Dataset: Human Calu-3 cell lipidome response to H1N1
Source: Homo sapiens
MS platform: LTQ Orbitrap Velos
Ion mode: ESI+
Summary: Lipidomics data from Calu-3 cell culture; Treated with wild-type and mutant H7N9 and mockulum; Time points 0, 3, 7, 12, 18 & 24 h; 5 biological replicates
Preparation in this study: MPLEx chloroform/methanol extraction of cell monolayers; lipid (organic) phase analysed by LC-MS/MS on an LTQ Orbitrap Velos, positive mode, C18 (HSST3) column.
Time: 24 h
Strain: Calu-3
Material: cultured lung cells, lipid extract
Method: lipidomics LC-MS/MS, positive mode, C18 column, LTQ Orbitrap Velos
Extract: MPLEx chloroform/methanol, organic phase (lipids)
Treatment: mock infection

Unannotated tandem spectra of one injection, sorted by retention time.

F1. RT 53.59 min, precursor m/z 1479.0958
m/e;Abund
758.6500;999
759.6234;985
721.5887;902
720.6057;819
773.5721;160
772.6259;136
760.5952;132
722.6791;108
735.6384;104
734.6465;99

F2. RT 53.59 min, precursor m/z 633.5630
m/e;Abund
95.0843;999
633.5629;893
109.0997;657
96.0876;393
97.0999;322
123.1151;283
121.0994;239
110.1030;237
135.1150;149
111.1153;145

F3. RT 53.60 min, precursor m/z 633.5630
m/e;Abund
348.4197;999
349.3174;899
292.3530;805
559.7139;575
291.2680;382
267.2637;352
164.1349;349
279.2618;343
395.2359;288
188.9486;276

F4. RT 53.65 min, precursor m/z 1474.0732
m/e;Abund
758.6067;999
716.6084;955
742.6566;167
715.6116;159
772.6705;124
714.6094;119
941.6959;114
759.6411;105
730.6560;90
732.6857;50

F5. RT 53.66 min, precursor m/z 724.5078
m/e;Abund
364.7966;999
625.5095;846
330.3429;671
668.2948;419
598.7159;379
673.5364;195

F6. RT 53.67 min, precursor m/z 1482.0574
m/e;Abund
760.6787;999
721.5875;898
722.5827;824
759.6260;752
761.7181;559
723.6810;447
720.6312;354
758.7592;273
773.7399;190
766.6846;151

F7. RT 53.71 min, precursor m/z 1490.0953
m/e;Abund
758.6213;999
732.5667;920
759.6144;411
733.5786;338
746.5961;163
772.5897;118
941.6904;76
773.5865;67
1432.2249;63
747.6361;62

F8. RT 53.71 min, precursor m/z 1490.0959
m/e;Abund
758.6091;999
732.5867;834
772.6724;131
746.5848;122
1431.1870;65
759.4760;53
941.4696;51
730.6652;37
731.6305;36
915.7111;35

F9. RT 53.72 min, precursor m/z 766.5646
m/e;Abund
184.0291;999
668.6079;123
625.5359;109

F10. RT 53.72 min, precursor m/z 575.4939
m/e;Abund
95.0843;999
121.0995;762
135.1149;676
109.0997;526
97.0999;465
93.0687;325
107.0841;295
123.1152;269
149.1303;268
111.1153;210

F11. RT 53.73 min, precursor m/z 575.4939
m/e;Abund
237.2925;999
319.2558;517
247.3016;339
263.2662;318
321.3831;316
275.2521;276
245.2361;260
501.7123;256
293.2852;239
120.8356;237

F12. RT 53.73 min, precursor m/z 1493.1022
m/e;Abund
733.7145;999
759.6724;875
760.5956;765
732.6849;539
734.6243;528
758.6221;363
761.6644;196
773.6924;136
735.6060;118
746.6928;115

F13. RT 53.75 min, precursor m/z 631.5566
m/e;Abund
631.5566;999
95.0843;622
109.0998;394
123.1153;228
97.1000;214
121.0996;172
135.1149;118
291.2644;104
137.1305;102
93.0686;90

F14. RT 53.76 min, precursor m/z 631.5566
m/e;Abund
347.3763;999
291.2225;498
341.2872;449
267.2564;350
557.6121;330
273.3127;293
265.3012;226
575.5554;205
191.2259;188
293.3335;162

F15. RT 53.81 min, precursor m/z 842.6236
m/e;Abund
184.0497;999
824.6459;692
799.0455;359
473.1808;220
537.6201;175

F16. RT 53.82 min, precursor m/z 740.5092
m/e;Abund
599.4952;999
184.0709;785
313.2699;472
203.1767;67
95.0845;46
239.2338;42
330.2751;41
119.0841;35

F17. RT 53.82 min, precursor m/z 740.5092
m/e;Abund
680.5292;999
184.1006;883
598.5282;557
696.4285;556
599.5645;534
697.5316;305
313.3450;187
576.5016;129
421.4344;115
459.3089;112

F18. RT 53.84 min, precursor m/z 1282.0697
m/e;Abund
915.8334;999
1246.0422;697
1074.0543;468
1264.1903;410
320.1759;289
701.1185;266
806.4232;257
537.4830;236
836.8506;234
819.0283;233

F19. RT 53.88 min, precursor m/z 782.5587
m/e;Abund
183.9930;999
723.5837;411
496.4660;110
602.6727;40

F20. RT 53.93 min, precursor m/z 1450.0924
m/e;Abund
759.5878;999
758.6077;781
690.5803;718
691.5741;689
760.5904;185
692.6274;175
773.6279;158
772.6216;125
704.5743;100
705.6119;95

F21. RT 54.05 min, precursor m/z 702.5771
m/e;Abund
184.0705;999
522.5165;360
284.2907;240
256.2599;126
266.2806;117
124.9983;51
504.5076;42
302.3022;32

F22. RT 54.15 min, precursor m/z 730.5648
m/e;Abund
184.0692;999
730.5670;615
292.2661;310
671.4841;95
648.7294;51
687.7899;47
713.5804;35
446.1587;35
607.6421;32

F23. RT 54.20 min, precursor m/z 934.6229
m/e;Abund
307.2130;999
333.2676;634
697.0758;447
865.6321;432
698.6285;390
509.4557;338
753.7837;303
652.4729;256
330.9364;246
856.6788;213

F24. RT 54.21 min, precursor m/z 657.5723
m/e;Abund
95.0844;999
109.0998;557
121.0996;463
135.1150;339
93.0688;284
107.0842;256
97.1000;247
123.1153;194
149.1304;145
111.1154;104

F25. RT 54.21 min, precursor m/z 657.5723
m/e;Abund
265.1992;999
375.4361;811
583.4823;609
292.1425;585
319.3276;555
301.3689;553
339.3248;510
247.1342;435
293.2224;435
274.0651;331

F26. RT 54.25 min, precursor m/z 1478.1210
m/e;Abund
692.6467;999
693.6326;955
785.6474;899
784.6461;741
786.6050;375
799.6315;182
694.6209;176
746.6421;148
798.6683;132
707.6185;118

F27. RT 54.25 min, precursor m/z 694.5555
m/e;Abund
184.0707;999
185.0742;268
186.0749;116

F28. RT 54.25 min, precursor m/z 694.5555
m/e;Abund
184.0508;999
185.1066;162
650.5661;105
510.7664;55
511.4717;50
186.0660;42
373.2121;39
634.4628;38

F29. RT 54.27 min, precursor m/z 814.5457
m/e;Abund
629.6844;999
797.1517;289
755.7686;274
673.7833;110
345.2632;69
691.3967;68
492.4402;63
758.3745;53
631.8226;47
464.5312;42

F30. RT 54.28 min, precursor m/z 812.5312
m/e;Abund
605.6288;999
753.5970;716
207.9652;666
627.5872;402
714.7408;390
794.6024;375
199.1024;289
258.1128;274
645.6264;244
725.3213;209

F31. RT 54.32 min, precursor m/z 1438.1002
m/e;Abund
692.6151;999
746.5867;808
747.6136;213
691.6318;170
760.6172;153
690.5926;125
929.7220;92
706.6273;92
1379.0956;47
748.7168;44

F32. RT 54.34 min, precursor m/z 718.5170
m/e;Abund
184.0639;999
577.5609;472
185.2374;244
619.5359;243
355.4281;215
303.1788;209
676.3732;157
308.3630;131
367.3649;125
186.1497;116

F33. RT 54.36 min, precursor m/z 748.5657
m/e;Abund
184.0684;999
390.2986;318
185.0195;210
563.6161;92
359.3213;84
730.5594;64
388.2838;58
186.0142;48

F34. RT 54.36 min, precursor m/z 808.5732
m/e;Abund
184.0659;999
749.6582;169
625.4979;167
628.7102;127
685.6421;81
777.0801;37

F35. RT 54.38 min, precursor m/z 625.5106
m/e;Abund
95.0844;999
91.0531;781
119.0840;616
121.0995;612
93.0687;599
105.0685;577
109.0998;505
135.1149;422
133.0994;419
339.2845;415

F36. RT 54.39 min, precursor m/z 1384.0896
m/e;Abund
692.6493;999
706.6445;163
693.6177;102
875.7058;87
691.8205;83
690.6806;49
1325.2094;33

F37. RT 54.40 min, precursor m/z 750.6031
m/e;Abund
184.0705;999
185.0740;348
186.0748;317
187.0779;86
360.2560;45

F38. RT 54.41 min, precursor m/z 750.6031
m/e;Abund
183.9949;999
185.0598;481
186.0469;259
609.5518;162
691.2773;140
732.4771;129
361.3284;103
390.1932;91
359.3654;87
465.4237;83

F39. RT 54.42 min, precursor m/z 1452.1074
m/e;Abund
692.6428;999
693.6213;940
759.6199;756
758.6038;549
760.5941;220
694.5969;187
773.6557;149
942.7020;129
772.6332;121
706.6110;118

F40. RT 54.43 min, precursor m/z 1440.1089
m/e;Abund
693.5911;999
692.5924;911
747.5829;746
746.6108;618
694.5798;193
748.5635;180
761.6051;164
707.6915;113
930.6907;113
760.5716;109

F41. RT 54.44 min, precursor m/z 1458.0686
m/e;Abund
766.6726;999
692.5916;880
742.6679;707
716.6176;310
949.7405;189
768.6776;188
780.7347;147
690.6847;139
601.5868;67
1399.0608;64

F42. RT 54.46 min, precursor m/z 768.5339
m/e;Abund
627.5554;999
709.5098;253
183.9965;163
626.6637;144
625.5603;68
585.6220;33

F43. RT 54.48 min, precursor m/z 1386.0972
m/e;Abund
693.6223;999
692.5896;778
694.5992;391
707.6112;175
706.7017;118
876.7360;93
708.6472;72
875.6877;59
877.6487;41
1327.0873;39

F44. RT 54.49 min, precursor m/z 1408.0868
m/e;Abund
692.5923;999
716.5672;762
730.6377;161
706.6346;108
899.6064;93
1349.1562;55
875.7769;45
717.6025;43
691.7703;36

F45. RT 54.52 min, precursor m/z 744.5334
m/e;Abund
184.0706;999
603.5170;199
185.0742;137
186.0748;31
602.5141;31

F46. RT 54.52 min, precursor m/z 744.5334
m/e;Abund
184.0123;999
603.6087;448
647.5066;157
185.0858;152
685.8027;66
701.5496;64
186.0661;63
616.3236;46
502.2863;34
645.6112;32

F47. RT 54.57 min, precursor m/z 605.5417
m/e;Abund
605.5421;999
95.0844;709
109.0998;488
97.1000;356
121.0996;289
135.1150;280
123.1153;259
265.2490;254
111.1155;220
149.1305;141

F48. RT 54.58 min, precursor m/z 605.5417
m/e;Abund
265.2693;999
267.2853;340
341.2698;218
321.3201;187
247.2112;180
531.6165;162
266.2026;152
151.1110;106
135.0090;79
549.5251;77

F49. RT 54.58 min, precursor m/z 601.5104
m/e;Abund
601.5108;999
95.0844;690
109.0998;443
121.0996;334
135.1150;323
123.1153;245
97.1000;229
265.2490;209
263.2333;189
149.1304;171

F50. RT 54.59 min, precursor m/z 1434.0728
m/e;Abund
742.6049;999
692.5707;997
717.5970;787
716.5762;645
718.6545;459
756.5171;163
925.6541;117
730.5851;113
706.5057;104
1375.1631;102

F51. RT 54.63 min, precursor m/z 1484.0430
m/e;Abund
601.5302;999
742.5280;750
692.5815;194
791.6184;164
693.5988;131
790.5953;114
792.6606;110
768.7372;37

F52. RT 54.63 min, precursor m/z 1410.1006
m/e;Abund
692.6066;999
693.6207;959
717.6301;653
716.6041;527
718.6110;310
694.5690;174
730.7192;121
731.6404;121
706.5981;119
707.6696;109

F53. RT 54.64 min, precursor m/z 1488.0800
m/e;Abund
742.7009;999
772.6007;988
704.6049;628
784.6768;591
746.6792;541
716.6028;493
796.7344;352
730.5796;335
692.6031;299
756.6455;236

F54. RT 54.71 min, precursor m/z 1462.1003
m/e;Abund
746.5983;999
716.6031;981
769.6313;282
692.5829;186
760.5977;185
730.7015;171
768.6907;165
693.6395;149
929.6873;68
770.7159;63

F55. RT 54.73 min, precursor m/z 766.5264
m/e;Abund
184.0705;999
625.5093;577
339.2844;557
203.1763;97
95.0843;81
265.2488;80
119.0839;71
121.0995;71
135.1149;60
109.0998;57

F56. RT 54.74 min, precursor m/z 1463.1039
m/e;Abund
692.5887;999
772.6372;839
746.6263;509
747.6474;394
717.6227;343
716.6172;332
718.6097;332
786.6500;155
955.7051;122
706.6141;117

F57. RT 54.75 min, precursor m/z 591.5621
m/e;Abund
265.2444;999
309.3649;808
321.2346;343
323.3623;279
291.3003;263
183.1551;258
251.3138;253
517.6038;236
197.1378;226
134.9855;215

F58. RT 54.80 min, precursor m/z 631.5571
m/e;Abund
341.3000;999
95.0842;955
631.5558;732
109.0996;594
97.0998;318
123.1150;315
121.0995;239
135.1149;189
111.1153;162
161.1301;155

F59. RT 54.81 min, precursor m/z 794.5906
m/e;Abund
735.5336;999
183.9935;869
184.9626;213
611.5482;170
653.5649;140
185.9413;113

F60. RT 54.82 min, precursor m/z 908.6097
m/e;Abund
626.3672;999
224.1067;422
848.7900;377
521.3460;269
830.0642;269
585.6675;170
796.7256;132
816.0992;121
341.9354;111
880.9299;105

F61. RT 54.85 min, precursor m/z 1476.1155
m/e;Abund
692.6222;999
784.6013;833
718.6016;245
758.6074;225
798.6442;162
759.6508;144
967.7076;117
716.5673;99
706.7347;95
717.6040;87

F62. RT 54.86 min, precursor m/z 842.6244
m/e;Abund
183.9974;999
490.3513;961
783.4335;909
701.4840;701
310.1167;521
825.6886;511
433.7775;470
656.6647;371
603.6179;369
769.5503;361

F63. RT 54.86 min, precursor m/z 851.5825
m/e;Abund
833.7056;999
792.5577;751
666.6128;665
591.6754;646
808.4014;488
262.1479;363
764.9320;328
768.5980;230
567.3397;205
771.9735;178

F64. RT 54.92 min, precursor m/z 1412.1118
m/e;Abund
719.5955;999
693.6124;917
692.6124;764
718.6028;719
720.5916;292
694.6268;237
733.6631;148
707.6168;145
732.6314;136
706.6165;115

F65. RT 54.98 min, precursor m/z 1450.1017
m/e;Abund
692.5698;999
718.5778;853
758.5890;821
732.6033;740
731.6449;334
717.7046;220
733.6219;209
719.6981;168
716.6020;156
1391.1248;146

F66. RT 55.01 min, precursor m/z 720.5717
m/e;Abund
184.0117;999
185.0179;304
186.0069;110

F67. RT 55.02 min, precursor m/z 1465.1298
m/e;Abund
719.6340;999
693.5964;925
718.5630;848
692.5742;719
773.6293;688
747.6373;602
746.5549;533
772.6503;446
720.5592;233
774.5588;229

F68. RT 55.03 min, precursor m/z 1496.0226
m/e;Abund
748.5371;999
749.5397;739
792.6355;243
364.2938;213
971.8141;196
949.6483;194
731.6773;175
730.6394;164
766.7410;151
385.2485;139

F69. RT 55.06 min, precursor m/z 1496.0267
m/e;Abund
748.4891;999
364.2546;162
385.2491;156
970.7268;122
730.5929;86
607.5439;86
792.6886;35

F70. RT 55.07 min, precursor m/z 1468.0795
m/e;Abund
184.0707;999
185.0748;201
124.9986;118
1298.5814;95
186.0759;86
98.9843;64
198.0848;64
1419.1603;52
1164.8398;48
681.6002;48

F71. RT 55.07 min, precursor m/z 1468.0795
m/e;Abund
719.5763;999
748.7135;849
720.6403;817
747.7496;806
774.6987;801
718.6163;740
693.5803;730
749.5808;666
692.6486;599
750.7559;446

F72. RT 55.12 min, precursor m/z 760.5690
m/e;Abund
184.0561;999
184.9641;388
519.0413;137
348.0411;131
565.3464;117
367.1096;74
522.3806;73
646.8102;71

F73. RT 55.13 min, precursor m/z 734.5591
m/e;Abund
184.0179;999
266.2332;200
185.1408;182
267.2968;134
436.1521;106
734.5562;95
610.9056;59
611.5629;46

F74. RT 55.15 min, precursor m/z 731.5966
m/e;Abund
184.0050;999
267.2931;262
713.7084;115
607.8257;52
688.7555;48
496.4901;43
476.3117;31

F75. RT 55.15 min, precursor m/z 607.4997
m/e;Abund
95.0843;999
279.2640;875
109.0997;639
121.0994;538
93.0685;427
135.1147;422
97.0999;377
107.0838;276
97.0637;238
96.0875;220

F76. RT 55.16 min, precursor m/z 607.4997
m/e;Abund
279.2563;999
266.2469;200
267.2337;115
589.5403;107
265.3103;101
268.2561;77
533.5948;69
309.2196;61
311.3018;42
223.1888;37

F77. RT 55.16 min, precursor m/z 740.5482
m/e;Abund
681.4727;999
535.5006;375
146.9797;293
740.5450;227
557.4818;178
184.0705;153
599.4936;43

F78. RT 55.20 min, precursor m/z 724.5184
m/e;Abund
361.2689;999
364.2561;321
266.2804;156
95.0843;129
129.0529;126
121.0995;125
335.2535;120
133.0993;107
119.0840;98
93.0687;93

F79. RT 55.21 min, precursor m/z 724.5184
m/e;Abund
600.7007;999
364.3553;790
361.2185;746
668.9337;508
707.6941;493
245.1439;456
250.2223;358
390.1112;254
180.1770;122

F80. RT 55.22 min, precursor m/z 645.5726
m/e;Abund
645.5723;999
95.0843;850
109.0998;625
123.1152;319
97.1000;275
121.0996;230
135.1149;182
107.0841;133
111.1154;123
93.0687;113

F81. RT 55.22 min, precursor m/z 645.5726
m/e;Abund
361.3814;999
287.3452;568
341.3669;299
305.2628;241
149.1647;195
175.0620;136
571.7167;133
263.2936;121
191.1148;97
355.3183;97

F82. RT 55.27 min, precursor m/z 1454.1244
m/e;Abund
719.6396;999
718.6431;776
735.6318;605
734.6241;492
720.6458;259
736.5955;163
749.6298;138
733.7461;124
918.7062;100
748.6375;92

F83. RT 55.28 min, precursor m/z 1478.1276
m/e;Abund
734.6544;999
744.6516;918
743.6480;818
742.6018;747
718.6478;725
735.6185;699
719.6387;397
758.7151;341
759.6182;303
760.6540;246

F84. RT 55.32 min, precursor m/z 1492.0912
m/e;Abund
734.6501;999
759.6882;580
735.6581;515
758.6013;480
760.7002;450
773.6953;321
719.7035;275
720.6515;229
774.6858;225
775.7453;160

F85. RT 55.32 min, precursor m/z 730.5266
m/e;Abund
184.0706;999
589.5102;524
266.2804;221

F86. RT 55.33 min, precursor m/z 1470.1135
m/e;Abund
735.6403;999
734.6716;890
736.6115;225
749.6490;163
748.6360;127
918.6768;71
1410.0834;46
917.6829;44
750.7527;39

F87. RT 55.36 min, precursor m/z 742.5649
m/e;Abund
183.9901;999
682.5079;183
502.3967;100
601.6067;82
683.4984;47
480.4767;39

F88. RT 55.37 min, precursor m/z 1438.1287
m/e;Abund
719.6248;999
718.6722;937
720.6139;200
733.6333;163
732.6554;147
902.6938;99
901.6476;64
1378.1306;55
734.6426;47

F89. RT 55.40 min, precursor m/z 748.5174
m/e;Abund
364.2302;999
385.2767;387
184.0045;329
730.6108;217
185.0952;87
185.9694;35

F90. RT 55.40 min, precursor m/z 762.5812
m/e;Abund
184.0368;999
185.0013;277
186.0585;113

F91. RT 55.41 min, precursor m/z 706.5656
m/e;Abund
583.5839;999
663.6639;468
267.2948;455
184.0411;400
582.5677;287
581.3582;186
561.8505;185
560.6677;178
683.5878;152
182.7937;146

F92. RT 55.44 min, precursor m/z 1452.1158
m/e;Abund
718.5913;999
734.5886;661
748.6192;132
732.7253;120
917.6647;90
1393.2301;43
901.7690;42
692.7032;40
717.6870;37
735.7200;36

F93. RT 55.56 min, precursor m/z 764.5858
m/e;Abund
184.0706;999
186.0749;435
185.0742;410
187.0784;109
124.9980;36
146.9797;30

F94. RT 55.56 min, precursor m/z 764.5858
m/e;Abund
183.9837;999
186.0207;600
705.5033;553
185.0223;536
186.9523;90
623.5846;46
721.5587;32

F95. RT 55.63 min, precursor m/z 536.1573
m/e;Abund
299.0577;999
281.0474;829
149.0429;614
415.0315;526
344.9720;234
359.0236;158
221.0813;137
167.0532;120
223.0606;116
341.0135;115

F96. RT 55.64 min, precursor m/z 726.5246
m/e;Abund
362.2720;999
363.2749;627
361.2691;469
365.2593;377
364.2557;254
267.2840;247
119.0838;236
366.2630;217
129.0530;187
266.2804;186

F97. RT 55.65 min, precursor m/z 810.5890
m/e;Abund
184.0255;999
723.7462;160
504.4312;103

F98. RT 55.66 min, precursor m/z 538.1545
m/e;Abund
417.0285;999
149.0427;998
301.0546;989
283.0440;899
299.0572;889
281.0469;756
300.0577;395
282.0473;310
346.9688;307
151.0394;267

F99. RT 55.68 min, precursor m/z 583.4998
m/e;Abund
279.2643;999
95.0842;648
121.0995;401
93.0687;341
109.0995;299
97.0635;296
91.0530;256
119.0839;254
135.1148;238
583.4995;228

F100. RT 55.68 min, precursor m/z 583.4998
m/e;Abund
279.3151;999
287.2058;364
491.5800;346
277.2910;200
281.2734;177
548.0461;173
565.6179;171
526.5684;146
271.3000;125
367.2478;124
